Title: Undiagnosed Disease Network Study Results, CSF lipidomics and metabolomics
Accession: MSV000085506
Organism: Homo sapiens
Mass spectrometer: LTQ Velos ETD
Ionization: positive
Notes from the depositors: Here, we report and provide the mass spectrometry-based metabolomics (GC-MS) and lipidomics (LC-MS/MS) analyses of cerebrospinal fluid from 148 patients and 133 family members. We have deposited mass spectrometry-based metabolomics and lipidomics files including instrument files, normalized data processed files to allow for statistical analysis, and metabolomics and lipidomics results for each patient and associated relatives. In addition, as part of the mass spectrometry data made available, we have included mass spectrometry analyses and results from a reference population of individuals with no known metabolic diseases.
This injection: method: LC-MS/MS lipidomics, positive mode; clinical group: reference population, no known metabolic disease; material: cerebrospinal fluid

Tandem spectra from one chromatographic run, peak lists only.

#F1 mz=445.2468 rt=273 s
111.066:34 186.104:17 259.255:19 281.169:9 299.281:10 333.166:63 371.266:14 382.186:20 385.395:29 387.421:16 399.332:27 410.249:23 427.337:100 429.144:59

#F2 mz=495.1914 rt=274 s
369.169:13 439.089:100 440.037:4

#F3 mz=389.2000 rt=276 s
175.016:11 176.019:6 177.021:6 231.078:3 232.082:6 233.083:5 276.072:6 277.074:7 332.135:27 333.137:100 389.199:9

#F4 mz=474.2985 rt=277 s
123.133:6 169.099:4 239.233:3 255.164:4 267.213:3 301.068:3 313.216:3 344.339:5 371.127:4 381.207:5 385.163:3 387.184:100 388.252:5 397.258:5 399.215:4 402.323:4 403.135:3 411.199:3 414.724:9 416.963:3 426.039:7 427.304:4 429.202:5 439.133:18 442.389:7 444.090:5 455.431:6 456.321:18 457.176:53 463.195:3 465.211:5 466.110:4 467.823:27

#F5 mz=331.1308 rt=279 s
83.050:12 174.994:69 180.958:8 227.038:8 231.046:49 275.046:100

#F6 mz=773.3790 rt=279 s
133.086:6 203.008:7 220.979:4 331.131:24 351.020:4 371.159:7 387.138:43 387.202:6 515.844:4 538.299:5 593.295:9 658.629:5 673.268:14 688.955:5 692.241:5 713.317:42 714.319:9 742.890:5 743.304:100

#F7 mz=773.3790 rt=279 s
331.090:26 387.167:100 425.249:4 713.400:8 743.431:10

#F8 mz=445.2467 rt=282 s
117.130:17 194.928:12 207.154:33 271.326:15 285.206:5 302.996:6 314.192:5 315.388:10 348.726:8 352.130:14 370.202:8 382.130:11 385.188:17 386.337:19 387.007:14 389.169:38 401.417:10 409.249:8 410.232:8 415.415:15 425.362:29 428.104:100 429.053:51 445.250:73

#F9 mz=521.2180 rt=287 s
219.163:5 237.104:6 303.189:29 363.153:5 371.117:6 377.361:5 414.790:5 419.878:13 421.713:46 422.392:6 428.742:100 444.270:12 445.278:6 447.219:6 448.329:6 449.195:5 453.109:6 459.224:11 461.143:22 463.288:12 464.217:6 465.247:11 469.382:5 471.460:6 473.479:6 475.204:6 476.774:7 485.358:6 489.284:5 502.509:5 503.324:45 504.396:22 512.323:11 512.969:14 515.249:22 515.963:28

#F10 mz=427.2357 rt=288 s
123.039:4 129.087:4 137.113:4 183.197:4 185.116:33 193.039:4 203.096:9 237.016:4 239.121:6 255.188:8 269.234:26 287.291:5 291.181:6 295.217:13 297.178:15 311.180:8 313.260:5 315.273:53 325.818:11 333.997:100 335.232:5 339.222:6 365.324:8 366.224:7 367.199:34 369.222:10 381.352:7 383.274:8 386.210:5 391.274:6 392.136:8 398.984:5 409.178:64 410.327:23 418.176:7 418.862:18

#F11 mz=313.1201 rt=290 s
83.037:61 174.997:27 226.992:7 239.162:3 257.011:100 295.138:15 313.119:22

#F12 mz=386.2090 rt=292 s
195.220:3 298.186:4 326.270:5 330.206:4 331.228:3 351.178:9 354.351:7 368.186:21 369.142:100 377.407:4
